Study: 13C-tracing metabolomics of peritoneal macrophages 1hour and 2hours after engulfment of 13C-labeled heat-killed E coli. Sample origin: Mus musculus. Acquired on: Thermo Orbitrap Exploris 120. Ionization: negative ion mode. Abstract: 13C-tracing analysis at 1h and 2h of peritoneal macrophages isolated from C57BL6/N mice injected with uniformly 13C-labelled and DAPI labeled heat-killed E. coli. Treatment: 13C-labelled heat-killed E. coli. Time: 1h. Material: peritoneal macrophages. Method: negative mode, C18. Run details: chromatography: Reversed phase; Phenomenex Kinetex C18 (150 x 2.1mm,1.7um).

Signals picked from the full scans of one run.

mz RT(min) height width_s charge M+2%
380.939 0.57 1.6e5 2 - -
266.958 0.57 1.5e5 1 - -
431.036 0.57 1.3e5 1 - -
560.081 0.57 9.9e4 2 - -
126.965 0.57 6.7e5 13 - -
445.053 0.57 6.0e5 2 - -
422.071 0.57 4.8e5 2 - -
337.078 0.57 3.6e5 1 - -
475.989 0.57 3.5e5 1 - -
267.072 0.57 2.6e5 1 - -
274.105 0.57 2.4e5 3 - -
531.920 0.57 2.4e5 2 - -
378.013 0.57 2.2e5 1 - -
230.015 0.57 2.2e5 3 - -
219.062 0.57 2.1e5 1 - -
420.022 0.57 2.0e5 2 - -
110.985 0.57 1.9e5 2 - -
268.983 0.57 1.9e5 1 - -
82.972 0.57 1.7e5 2 - -
219.978 0.57 1.6e5 2 - -
234.882 0.57 1.4e5 2 - -
258.038 0.57 1.1e5 2 - -
280.036 0.58 5.6e5 1 - -
171.006 0.58 5.5e5 3 - -
73.029 0.58 2.0e5 2 - -
190.036 0.58 1.9e5 1 - -
93.021 0.58 1.9e5 11 - -
147.959 0.58 1.2e5 15 - -
105.019 0.58 7.1e5 2 - -
332.059 0.58 5.6e5 1 1 -
165.040 0.58 5.5e5 2 - -
231.099 0.58 5.5e5 2 - -
190.892 0.58 5.4e5 1 - -
245.114 0.58 4.5e5 2 - -
274.141 0.58 4.4e5 1 - -
217.083 0.58 4.3e5 3 - -
273.002 0.58 4.1e5 1 - -
101.024 0.58 4.1e5 2 - -
80.975 0.58 4.1e5 2 - -
510.244 0.58 3.7e5 1 - -
252.893 0.58 3.6e5 2 - -
220.032 0.58 3.4e5 1 - -
72.993 0.58 2.9e5 1 - -
331.055 0.58 2.1e5 2 - -
197.895 0.58 2.1e5 2 - -
206.870 0.58 1.7e5 2 - -
213.017 0.58 1.7e5 2 - -
290.088 0.58 1.5e5 2 - -
210.983 0.59 7.8e5 1 - -
198.918 0.59 6.0e5 2 - -
212.023 0.59 5.0e5 1 - -
294.029 0.59 5.0e5 1 - -
445.017 0.59 4.9e5 2 - -
137.892 0.59 4.4e5 1 - -
174.017 0.59 4.4e5 1 - -
120.032 0.59 4.0e5 17 - -
75.009 0.59 3.5e5 2 - -
379.972 0.59 3.5e5 2 - -
266.005 0.59 3.3e5 2 - -
212.999 0.59 3.0e5 1 - -
244.988 0.59 2.7e5 1 - -
160.842 0.59 2.7e5 1 - -
99.926 0.59 2.2e5 2 - -
249.055 0.59 1.8e5 2 - -
251.989 0.59 1.6e5 3 - -
274.887 0.59 7.8e5 1 - -
98.025 0.59 1.9e5 4 - -
68.996 0.59 1.4e5 4 - -
189.040 0.60 6.1e5 2 - -
406.925 0.60 7.8e5 2 - -
326.919 0.60 7.8e5 1 - -
183.963 0.60 7.7e5 1 - -
340.934 0.60 7.3e5 2 - -
256.934 0.60 7.3e5 1 - -
258.913 0.60 5.6e5 1 - -
300.877 0.60 5.5e5 1 - -
161.994 0.60 5.4e5 1 - -
242.918 0.60 5.3e5 1 - -
310.906 0.60 4.8e5 1 - -
326.901 0.60 4.7e5 1 - -
258.931 0.60 4.6e5 1 - -
392.909 0.60 4.4e5 1 - -
203.020 0.60 4.1e5 1 - -
312.903 0.60 3.5e5 1 - -
146.983 0.60 3.5e5 1 - -
335.034 0.60 3.4e5 2 - -
189.088 0.60 3.1e5 2 - -
219.099 0.60 2.4e5 2 - -
394.906 0.60 2.3e5 2 - -
186.939 0.60 2.2e5 1 - -
189.004 0.60 2.1e5 2 - -
238.932 0.60 1.9e5 2 - -
232.944 0.60 1.6e5 3 - -
131.983 0.60 1.2e5 1 - -
222.015 0.60 9.5e4 2 - -
252.947 0.61 7.9e5 2 - -
420.940 0.61 7.5e5 2 - -
422.937 0.61 6.2e5 1 - -
288.014 0.61 5.9e5 1 - -
213.049 0.61 5.9e5 1 - -
488.928 0.61 5.8e5 2 - -
408.922 0.61 5.4e5 1 - -
580.960 0.61 5.2e5 3 - -
254.926 0.61 5.2e5 2 - -
502.944 0.61 5.1e5 1 - -
356.001 0.61 4.8e5 1 - -
184.960 0.61 4.8e5 3 - -
246.960 0.61 4.8e5 3 - -
438.004 0.61 4.8e5 1 - -
172.023 0.61 4.6e5 1 - -
74.025 0.61 4.5e5 2 - -
334.050 0.61 4.5e5 1 - -
320.935 0.61 4.0e5 2 - -
534.023 0.61 3.9e5 1 - -
244.916 0.61 3.9e5 1 - -
570.931 0.61 3.9e5 2 - -
490.925 0.61 3.9e5 1 - -
340.916 0.61 3.8e5 2 - -
520.007 0.61 3.2e5 1 - -
422.920 0.61 3.0e5 1 - -
402.938 0.61 3.0e5 2 - -
273.998 0.61 2.9e5 1 - -
408.904 0.61 2.8e5 2 - -
200.973 0.61 2.7e5 2 - -
350.045 0.61 2.7e5 1 - -
652.934 0.61 2.6e5 2 - -
252.046 0.61 2.5e5 2 - -
345.972 0.61 2.5e5 2 - -
427.975 0.61 2.5e5 1 - -
500.953 0.61 2.4e5 2 - -
180.973 0.61 2.4e5 3 - -
145.999 0.61 2.3e5 1 - -
364.060 0.61 2.2e5 1 - -
170.944 0.61 2.1e5 2 - -
309.068 0.61 2.0e5 1 - -
495.963 0.61 1.9e5 2 - -
504.923 0.61 1.9e5 2 - -
548.883 0.61 1.8e5 1 - -
282.057 0.61 1.5e5 1 - -
438.912 0.61 1.5e5 2 - -
504.902 0.61 1.5e5 2 - -
341.985 0.61 1.4e5 3 - -
354.911 0.61 1.4e5 2 - -
328.898 0.61 9.4e4 1 - -
350.945 0.61 7.0e5 3 - -
446.964 0.61 5.0e5 3 - -
176.010 0.61 4.3e5 1 - -
484.941 0.61 3.4e5 3 - -
336.930 0.61 3.2e5 3 - -
566.944 0.61 3.0e5 3 - -
217.030 0.61 2.8e5 2 - -
556.915 0.61 2.5e5 2 - -
602.011 0.61 2.4e5 1 - -
530.943 0.61 2.1e5 2 - -
666.950 0.61 2.0e5 2 - -
236.015 0.61 1.9e5 3 - -
500.936 0.61 1.9e5 3 - -
380.935 0.61 1.6e5 4 - -
520.915 0.61 1.6e5 2 - -
572.910 0.61 1.5e5 3 - -
446.063 0.61 1.5e5 1 - -
506.899 0.61 1.5e5 1 - -
734.937 0.61 1.4e5 3 - -
342.913 0.61 1.4e5 2 - -
424.896 0.61 1.4e5 1 - -
692.991 0.61 1.4e5 2 - -
404.934 0.61 1.3e5 2 - -
518.917 0.61 1.2e5 2 - -
594.976 0.61 8.2e5 3 - -
181.072 0.61 7.8e5 1 - -
215.033 0.61 7.8e5 2 - -
364.961 0.61 7.2e5 3 - -
690.994 0.61 4.8e5 2 - -
319.095 0.61 4.7e5 1 - -
528.967 0.61 2.9e5 3 - -
418.933 0.61 2.7e5 2 - -
596.973 0.61 2.6e5 3 - -
678.975 0.61 2.4e5 1 - -
758.981 0.61 2.3e5 2 - -
504.940 0.61 2.2e5 2 - -
544.959 0.61 1.9e5 3 - -
414.043 0.61 1.9e5 2 - -
612.946 0.61 1.9e5 2 - -
436.914 0.61 1.7e5 2 - -
772.997 0.61 1.7e5 2 - -
654.931 0.61 1.6e5 2 - -
638.918 0.61 1.6e5 3 - -
366.937 0.61 1.5e5 2 - -
350.924 0.61 1.5e5 4 - -
179.968 0.61 1.4e5 2 - -
588.902 0.61 1.3e5 2 - -
694.950 0.61 1.0e5 2 - -
225.099 0.61 1.0e5 1 - -
715.039 0.62 8.2e5 3 1 -
188.000 0.62 8.0e5 1 - -
687.007 0.62 7.5e5 3 - -
608.991 0.62 7.1e5 3 1 44
676.978 0.62 6.0e5 3 - -
179.056 0.62 5.7e5 2 - -
542.962 0.62 5.1e5 2 - -
